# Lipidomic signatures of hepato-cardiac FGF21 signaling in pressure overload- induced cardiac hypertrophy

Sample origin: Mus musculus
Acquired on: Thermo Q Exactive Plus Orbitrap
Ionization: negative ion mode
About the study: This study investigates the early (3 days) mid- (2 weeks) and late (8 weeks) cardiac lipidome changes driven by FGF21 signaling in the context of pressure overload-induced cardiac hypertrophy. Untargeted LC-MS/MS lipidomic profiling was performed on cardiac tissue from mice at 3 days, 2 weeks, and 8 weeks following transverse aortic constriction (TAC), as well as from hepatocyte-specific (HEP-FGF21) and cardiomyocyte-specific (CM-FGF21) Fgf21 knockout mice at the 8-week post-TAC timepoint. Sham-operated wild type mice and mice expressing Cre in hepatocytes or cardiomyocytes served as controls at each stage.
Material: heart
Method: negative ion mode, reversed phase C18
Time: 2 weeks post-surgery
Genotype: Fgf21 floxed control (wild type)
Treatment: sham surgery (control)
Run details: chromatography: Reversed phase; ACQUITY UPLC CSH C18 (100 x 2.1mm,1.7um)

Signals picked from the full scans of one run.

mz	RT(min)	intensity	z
164.8382	17.80	6.2e4	-
218.9881	17.81	1.2e5	-
164.8382	17.92	6.2e4	-
164.8383	17.97	6.3e4	-
263.7725	17.98	1.3e5	-
321.8148	17.99	2.0e5	-
323.8119	18.01	6.8e4	-
222.8840	18.04	2.6e5	-
199.8502	18.08	8.0e4	-
160.8409	18.11	7.3e4	-
319.8176	18.15	2.1e5	-
1190.0644	18.16	2.1e5	1
199.8502	18.19	6.4e4	-
261.7753	18.21	1.4e5	-
164.8383	18.21	7.4e4	-
201.8013	18.40	2.7e5	-
581.5274	18.40	1.1e5	-
162.8380	18.40	7.3e4	-
167.8333	18.42	2.1e5	-
162.8413	18.42	1.5e5	-
164.8384	18.42	1.3e5	-
172.8309	18.42	1.0e5	-
193.8148	18.43	1.3e5	-
609.5585	18.43	8.6e4	1
179.8395	18.43	6.9e4	-
325.1811	18.47	7.4e4	-
207.1384	18.50	1.4e5	-
311.1641	18.50	8.1e4	-
379.2695	18.57	8.5e4	-
633.5588	18.60	6.9e4	1
164.8383	18.61	9.8e4	-
505.3333	18.61	8.6e4	-
222.8840	18.62	1.9e5	-
326.1885	18.67	1.2e5	-
174.8599	18.68	6.3e4	-
459.3278	18.69	8.8e4	-
178.8578	18.71	6.8e4	-
297.1535	18.73	2.0e5	-
164.8384	18.73	7.4e4	-
265.1483	18.81	8.4e4	-
312.1728	18.82	9.1e4	-
164.8383	18.82	6.3e4	-
177.8590	18.84	6.6e4	-
164.8384	18.85	6.6e4	-
218.9881	18.86	9.3e4	-
422.3286	18.97	1.7e5	1
349.0139	18.97	8.1e4	-
187.9410	18.98	1.8e5	-
450.3598	18.98	9.3e4	-
245.1031	18.98	6.5e4	-
206.9721	19.00	2.3e5	-
221.0244	19.00	1.1e5	-
294.9507	19.01	7.8e4	-
351.0093	19.01	6.5e4	-
588.8988	19.03	1.9e5	-
452.9237	19.03	1.8e5	-
180.9722	19.03	1.3e5	-
396.8919	19.03	1.2e5	-
656.8864	19.03	1.1e5	-
328.9047	19.03	8.0e4	-
464.8792	19.03	6.2e4	-
316.9485	19.04	2.3e5	-
384.9364	19.04	1.9e5	-
520.9110	19.04	1.8e5	-
724.8740	19.04	8.5e4	-
329.9025	19.05	1.2e5	-
261.9144	19.05	9.6e4	-
600.8546	19.05	8.2e4	-
465.8768	19.06	7.3e4	-
326.8885	19.08	1.1e5	-
226.9626	19.08	8.8e4	-
533.8645	19.08	6.4e4	-
229.8612	19.09	1.3e5	-
249.9782	19.09	1.2e5	-
235.9259	19.09	7.1e4	-
356.9151	19.10	9.9e4	-
216.8455	19.14	1.5e5	-
478.8304	19.14	1.2e5	-
301.9559	19.14	8.6e4	1
213.8508	19.14	8.0e4	-
511.8666	19.14	6.9e4	-
401.8813	19.15	2.8e5	1
417.8764	19.15	1.8e5	1
242.9057	19.15	1.6e5	-
201.8486	19.15	1.1e5	-
157.8997	19.15	9.8e4	-
283.7817	19.15	8.3e4	-
312.8315	19.15	7.1e4	-
546.8180	19.15	6.1e4	1
222.8403	19.16	1.9e5	-
197.8558	19.16	1.8e5	-
229.8612	19.17	2.4e5	-
243.9135	19.17	1.1e5	-
183.8551	19.18	1.0e5	-
627.7589	19.18	6.5e4	-
327.8888	19.21	6.4e4	-
202.8563	19.51	2.7e5	-
212.9102	19.57	2.4e5	-
